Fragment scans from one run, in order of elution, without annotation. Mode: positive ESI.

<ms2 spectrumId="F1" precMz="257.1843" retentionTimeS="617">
<mz>58.0608 81.0671 84.0777 85.0667 102.0929 123.0800 143.0856 145.0439 202.1068 228.1282</mz>
<intensity>0.15 0.04 0.24 0.04 1.00 0.05 0.11 0.17 0.16 0.10</intensity>
</ms2>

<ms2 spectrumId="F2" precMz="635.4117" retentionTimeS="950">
<mz>70.0644 142.1059 165.1347 169.1309 183.1439 201.1450 211.1388 229.1517 326.2046 379.2757</mz>
<intensity>0.19 0.15 0.17 0.17 0.34 0.07 0.05 1.00 0.32 0.14</intensity>
</ms2>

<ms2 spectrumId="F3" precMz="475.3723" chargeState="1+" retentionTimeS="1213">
<mz>55.0556 69.0678 71.0807 72.0423 72.0769 81.0682 83.0811 85.0634 96.0839 97.1015 100.0770 107.0822 109.0955 127.8605 128.1068 163.1467 173.1354 180.1743 198.1794 208.1665 226.1816 227.1611</mz>
<intensity>0.30 0.18 0.23 0.15 0.10 0.43 0.22 0.15 0.08 0.47 0.13 0.46 0.18 0.18 0.08 0.42 0.31 0.49 0.12 0.84 1.00 0.12</intensity>
</ms2>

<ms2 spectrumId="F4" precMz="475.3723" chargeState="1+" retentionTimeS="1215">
<mz>55.0525 69.0668 73.0711 81.0651 85.0657 95.0846 97.0640 97.1038 99.0749 100.0774 111.0825 115.1064 153.0890 163.1449 173.1223 180.1711 186.8132 198.1832 208.1699 209.1507 226.1806 230.2132</mz>
<intensity>0.09 0.12 0.08 0.14 0.29 0.17 0.06 0.14 0.16 0.07 0.33 0.06 0.06 0.19 0.06 0.65 0.09 0.14 0.52 0.08 1.00 0.06</intensity>
</ms2>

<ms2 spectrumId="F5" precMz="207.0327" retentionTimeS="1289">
<mz>119.0033 162.9646 191.0006 207.0296</mz>
<intensity>0.09 0.13 0.14 1.00</intensity>
</ms2>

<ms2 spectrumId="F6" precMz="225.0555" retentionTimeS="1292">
<mz>75.0484 120.9913 175.9711 177.0954 192.9982 207.0323 209.0315</mz>
<intensity>0.07 0.03 0.30 0.09 0.26 0.55 1.00</intensity>
</ms2>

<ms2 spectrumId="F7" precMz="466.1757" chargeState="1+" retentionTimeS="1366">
<mz>57.0694 83.0479 105.0610 163.0200 337.0249 393.0823 393.4313</mz>
<intensity>0.32 0.41 0.08 0.08 1.00 0.49 0.04</intensity>
</ms2>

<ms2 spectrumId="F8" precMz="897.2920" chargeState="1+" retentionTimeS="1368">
<mz>260.9925 315.9589 337.0261 337.7074 383.4359 393.0848</mz>
<intensity>0.07 0.06 1.00 0.07 0.05 1.00</intensity>
</ms2>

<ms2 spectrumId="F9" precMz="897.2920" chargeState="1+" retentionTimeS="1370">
<mz>57.0667 57.0797 83.0471 91.0540 147.1118 163.0146 231.0739 244.1495 260.9925 261.1736 337.0255 337.6779 337.9114 393.0854 394.0836 449.1321</mz>
<intensity>0.06 0.05 0.21 0.11 0.04 0.21 0.03 0.07 0.05 0.03 0.74 0.04 0.03 1.00 0.05 0.04</intensity>
</ms2>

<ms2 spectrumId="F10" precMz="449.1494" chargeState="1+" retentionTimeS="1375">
<mz>57.0724 77.0413 83.0469 91.0585 98.9805 105.0721 141.0722 147.1147 152.1081 159.0806 163.0150 175.0136 227.0352 260.9906 337.0205 337.2973 393.0791</mz>
<intensity>0.05 0.07 0.22 0.07 0.08 0.05 0.36 0.12 0.03 0.04 0.04 0.07 0.06 0.39 1.00 0.07 0.16</intensity>
</ms2>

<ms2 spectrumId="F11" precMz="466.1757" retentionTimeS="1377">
<mz>57.0726 65.0402 83.0506 131.0840 151.0167 161.1300 163.0186 337.0256 338.7029 393.0877</mz>
<intensity>0.59 0.19 0.22 0.07 0.15 0.07 0.05 1.00 0.12 0.43</intensity>
</ms2>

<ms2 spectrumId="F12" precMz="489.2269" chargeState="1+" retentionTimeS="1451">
<mz>69.0292 77.0395 85.0536 105.0685 119.0468 249.1037</mz>
<intensity>0.09 0.10 0.05 1.00 0.15 0.10</intensity>
</ms2>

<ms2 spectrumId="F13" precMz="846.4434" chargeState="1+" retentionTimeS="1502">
<mz>69.0348 79.0521 85.0307 91.0470 107.0843 111.0410 119.0854 120.0883 129.0524 133.0946 135.0802 147.0627 157.0939 281.1326</mz>
<intensity>0.05 0.02 0.07 0.05 0.12 0.04 1.00 0.03 0.07 0.03 0.42 0.02 0.03 0.03</intensity>
</ms2>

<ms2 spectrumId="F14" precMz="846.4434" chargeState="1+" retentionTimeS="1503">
<mz>57.0301 79.0498 91.0530 107.0865 111.0437 119.0860 129.0496 135.0806 136.0829 281.1422</mz>
<intensity>0.04 0.02 0.08 0.11 0.05 1.00 0.05 0.53 0.02 0.04</intensity>
</ms2>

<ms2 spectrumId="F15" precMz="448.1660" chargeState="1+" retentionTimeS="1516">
<mz>57.0703 83.0493 91.0492 132.0225 133.0640 141.0717 147.1134 150.0352 151.0183 162.0312 175.0076 177.9702 189.1480 227.0490 239.0410 260.0209 307.0131 336.0327 392.1045</mz>
<intensity>0.26 0.34 0.13 0.08 0.25 0.08 0.04 0.23 0.10 0.52 0.08 0.05 0.07 0.03 0.14 0.03 0.08 0.18 1.00</intensity>
</ms2>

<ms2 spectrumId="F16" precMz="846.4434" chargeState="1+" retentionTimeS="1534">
<mz>57.0297 69.0307 85.0243 91.0516 105.0711 107.0836 119.0850 129.0537 135.0800 281.1321</mz>
<intensity>0.03 0.04 0.02 0.06 0.02 0.12 1.00 0.07 0.36 0.02</intensity>
</ms2>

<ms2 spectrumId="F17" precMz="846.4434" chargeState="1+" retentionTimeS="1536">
<mz>57.0328 69.0326 85.0266 91.0531 105.0695 107.0798 111.0420 119.0848 133.0652 135.0790 147.0647 151.0715 159.0789 281.1340</mz>
<intensity>0.03 0.06 0.03 0.11 0.03 0.04 0.02 1.00 0.07 0.40 0.06 0.04 0.03 0.04</intensity>
</ms2>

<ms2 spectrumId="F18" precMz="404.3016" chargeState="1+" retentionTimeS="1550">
<mz>99.0415 101.0213 104.0686 122.0799 145.0475 212.2281 256.2596 356.2735</mz>
<intensity>0.20 0.05 0.12 0.09 1.00 0.09 0.07 0.10</intensity>
</ms2>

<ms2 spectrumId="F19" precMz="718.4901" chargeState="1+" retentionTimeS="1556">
<mz>57.0646 74.0548 88.0763 89.0735 106.0828 118.0822 135.0833 256.1994 256.2639 257.8054 268.2538 303.2768 304.2872</mz>
<intensity>0.16 0.13 0.05 0.06 0.10 0.20 0.40 0.08 0.13 0.05 0.23 0.07 1.00</intensity>
</ms2>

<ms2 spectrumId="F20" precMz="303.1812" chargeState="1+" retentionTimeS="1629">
<mz>103.0575 121.0124 203.0914 285.1652</mz>
<intensity>0.03 1.00 0.34 0.17</intensity>
</ms2>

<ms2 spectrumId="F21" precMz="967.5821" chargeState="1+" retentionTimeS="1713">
<mz>57.0696 67.0562 83.0487 91.0561 107.0846 133.0967 141.0663 147.1138 151.0091 163.0134 239.0431 263.0543 283.1021 295.1121 314.0466 337.0234 393.0846 449.1456 469.1176 525.1830 581.2439 582.2372</mz>
<intensity>0.55 0.04 0.08 0.04 0.04 0.03 0.03 0.17 0.03 0.03 0.10 0.04 0.07 0.06 0.03 0.60 0.42 0.04 0.28 1.00 0.70 0.03</intensity>
</ms2>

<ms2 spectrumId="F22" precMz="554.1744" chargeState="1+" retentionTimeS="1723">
<mz>73.0470 133.0185 190.9959 207.0322 223.0615 266.9982 281.0503 324.9859 326.9691 339.0361 341.0237 355.0674</mz>
<intensity>1.00 0.02 0.07 0.96 0.50 0.71 0.72 0.03 0.02 0.04 0.03 0.19</intensity>
</ms2>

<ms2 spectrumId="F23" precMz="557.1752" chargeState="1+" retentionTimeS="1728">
<mz>73.0444 74.0465 75.0462 207.0320 208.0242 209.0321 210.0253 222.9714 224.0661 267.0026 267.9981 268.9975 269.9950 281.0475 282.0504 283.0475 284.0106 284.0507 284.8659 355.0639 356.0654 358.0756</mz>
<intensity>1.00 0.42 0.16 0.67 0.19 0.43 0.51 0.21 0.58 0.54 0.54 0.50 0.13 0.26 0.43 0.42 0.08 0.21 0.08 0.10 0.08 0.12</intensity>
</ms2>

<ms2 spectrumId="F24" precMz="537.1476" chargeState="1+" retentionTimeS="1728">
<mz>57.0691 69.0686 73.0462 83.0823 85.0600 107.0801 133.0083 147.0654 149.0416 207.0319 223.0662 248.9883 250.9649 256.2631 264.2574 265.0200 266.8120 266.9974 281.0492 355.0699</mz>
<intensity>0.04 0.05 1.00 0.05 0.04 0.02 0.03 0.07 0.02 0.41 0.21 0.03 0.08 0.17 0.02 0.11 0.02 0.59 0.27 0.12</intensity>
</ms2>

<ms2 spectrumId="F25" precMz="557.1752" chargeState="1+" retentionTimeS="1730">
<mz>73.0465 74.0464 148.0652 149.0594 207.0327 208.0283 209.0353 210.0376 226.0511 248.9901 265.0143 266.9993 268.0002 268.9958 269.9980 282.0459 283.0487 284.0410 343.0297 356.0739 357.0685 358.0683</mz>
<intensity>1.00 0.41 0.11 0.10 0.20 0.21 0.42 0.17 0.15 0.14 0.13 0.69 0.17 0.80 0.45 0.16 0.33 0.38 0.15 0.12 0.11 0.23</intensity>
</ms2>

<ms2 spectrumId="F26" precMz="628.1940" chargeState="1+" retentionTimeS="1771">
<mz>73.0466 147.0607 149.0446 207.0319 208.0328 221.0850 223.0600 265.0168 266.9990 281.0503 339.0315 341.0190 355.0703 384.9531</mz>
<intensity>1.00 0.10 0.05 0.57 0.03 0.06 0.28 0.05 0.59 0.54 0.03 0.14 0.19 0.02</intensity>
</ms2>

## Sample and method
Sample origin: Vibrio cholerae
Instrument: 6530A Q-TOF LC/MS
Preparation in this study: Cells washed with PBS, extracted with methanol:acetonitrile:ethyl acetate (1:1:1) by sonication, resuspended in water:acetonitrile 80:20. Nano-LC C18 with Q-TOF 6530 in positive mode, data-dependent MS2.
Strain: O1 El Tor A1552 smooth variant
Medium: Lysogeny Broth
Study: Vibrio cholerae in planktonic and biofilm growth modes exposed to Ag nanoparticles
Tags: vibrio cholerae, silver nanoparticles, planktonic, biofilm
